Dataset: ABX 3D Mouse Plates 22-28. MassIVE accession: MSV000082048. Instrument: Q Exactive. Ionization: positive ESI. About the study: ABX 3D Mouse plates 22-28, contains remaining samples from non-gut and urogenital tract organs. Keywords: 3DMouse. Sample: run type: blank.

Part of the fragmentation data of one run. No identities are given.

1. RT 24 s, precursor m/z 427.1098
136.0621   24 / 159.0278   100 / 177.0320   5 / 291.0713   27

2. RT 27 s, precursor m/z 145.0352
55.9349   2 / 72.0810   5 / 84.9597   10 / 97.0076   6 / 98.0600   4 /
118.9676   3 / 121.9661   12 / 122.0192   100 / 126.9553   6

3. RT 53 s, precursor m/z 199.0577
74.0968   100 / 84.9599   7 / 100.0758   29 / 176.9813   11

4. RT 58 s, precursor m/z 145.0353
72.9373   2 / 84.9599   18 / 90.9478   2 / 97.0076   7 / 118.0651   7 /
121.9663   11 / 122.0194   100 / 126.9552   8

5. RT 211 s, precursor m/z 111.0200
55.0547   3 / 55.9349   2 / 67.0546   2 / 69.9343   9 / 70.0654   3 /
70.9421   30 / 70.9582   26 / 77.9990   5 / 87.0043   14 / 88.0044   100 /
88.9525   13 / 88.9684   9 / 89.0021   28 / 93.0700   3 / 97.0095   35 /
98.0073   11

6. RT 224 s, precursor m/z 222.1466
58.0656   5 / 73.0797   5 / 84.9597   12 / 119.0489   11 / 192.0449   7 /
203.1306   6 / 222.1464   100

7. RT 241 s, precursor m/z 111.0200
69.9343   7 / 70.9421   8 / 70.9581   13 / 78.9992   3 / 87.0040   10 /
88.0043   100 / 88.9526   4 / 88.9683   6 / 89.0020   20 / 97.0095   46 /
98.0071   7

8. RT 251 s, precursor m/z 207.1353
50.0535   5 / 84.9597   100 / 90.9931   6 / 102.9701   13 / 111.8903   8 /
115.9642   96 / 125.9863   10 / 133.9749   15 / 143.9968   38 / 149.0602   27 /
164.1764   7 / 165.9914   8 / 207.1373   53

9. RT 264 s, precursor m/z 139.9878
56.9653   6 / 57.9353   19 / 67.9352   2 / 74.0967   18 / 98.9613   7 /
116.9719   100 / 139.9884   4

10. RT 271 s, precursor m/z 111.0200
69.9343   3 / 70.9421   8 / 70.9581   10 / 77.9990   3 / 78.9989   3 /
87.0041   14 / 88.0043   100 / 88.9524   3 / 88.9685   4 / 89.0020   22 /
97.0095   40 / 98.0072   9

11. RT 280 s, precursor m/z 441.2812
55.9043   4 / 66.0788   4 / 84.0579   4 / 217.2283   4 / 269.1398   5 /
441.2815   100

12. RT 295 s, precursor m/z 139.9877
56.9653   5 / 57.9353   18 / 67.9352   2 / 72.9374   3 / 74.0967   9 /
98.9612   7 / 116.9719   100 / 139.9881   5

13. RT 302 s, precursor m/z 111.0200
69.9343   2 / 70.9421   8 / 70.9582   7 / 77.9988   3 / 78.9990   3 /
87.0041   19 / 88.0043   100 / 88.9523   3 / 88.9684   2 / 89.0020   23 /
97.0096   37 / 98.0072   9

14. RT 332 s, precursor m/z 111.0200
70.9421   7 / 70.9582   6 / 77.9989   4 / 78.9989   3 / 87.0041   23 /
88.0043   100 / 88.9524   2 / 88.9684   2 / 89.0020   23 / 97.0095   35 /
98.0071   9

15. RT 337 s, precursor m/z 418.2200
119.0856   100 / 120.0889   66 / 121.0922   22

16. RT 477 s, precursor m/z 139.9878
57.9353   18 / 74.0967   8 / 98.9613   7 / 116.9719   100 / 139.9879   5

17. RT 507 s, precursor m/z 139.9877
57.9353   19 / 74.0967   5 / 98.9613   7 / 116.9719   100 / 139.9879   5

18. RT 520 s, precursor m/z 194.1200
58.0656   20 / 107.0483   2 / 111.9684   3 / 112.9667   11 / 129.9799   1 /
130.9666   3 / 130.9770   2 / 135.0441   72 / 135.0914   2 / 136.0480   3 /
148.9767   7 / 152.0816   2 / 194.1172   100

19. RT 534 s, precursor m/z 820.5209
67.0545   3 / 86.0964   21 / 116.0118   3 / 145.0290   3 / 167.9802   11 /
184.0733   100 / 673.1014   4

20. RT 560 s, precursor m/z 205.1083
72.9374   9 / 90.9478   3 / 113.9637   100 / 116.0529   2 / 131.9743   35 /
154.9897   10 / 163.0978   7 / 164.0817   2 / 205.1078   12

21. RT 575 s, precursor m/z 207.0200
115.9641   100 / 116.9719   4 / 133.9746   23 / 156.9907   4 / 165.9912   5 /
184.0013   11

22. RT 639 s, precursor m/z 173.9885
74.1043   60 / 87.9771   71 / 100.9417   60 / 118.9676   98 / 132.0808   100 /
159.1033   75

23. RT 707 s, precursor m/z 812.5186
57.0706   3 / 86.0965   13 / 90.9764   5 / 95.0856   4 / 120.9657   5 /
124.9375   16 / 146.9819   4 / 167.9799   37 / 184.0733   100 / 185.0768   13 /
185.9903   12 / 200.9523   11 / 207.9975   21 / 226.0212   3 / 329.2419   3 /
349.2109   5 / 463.2234   4 / 762.4105   4
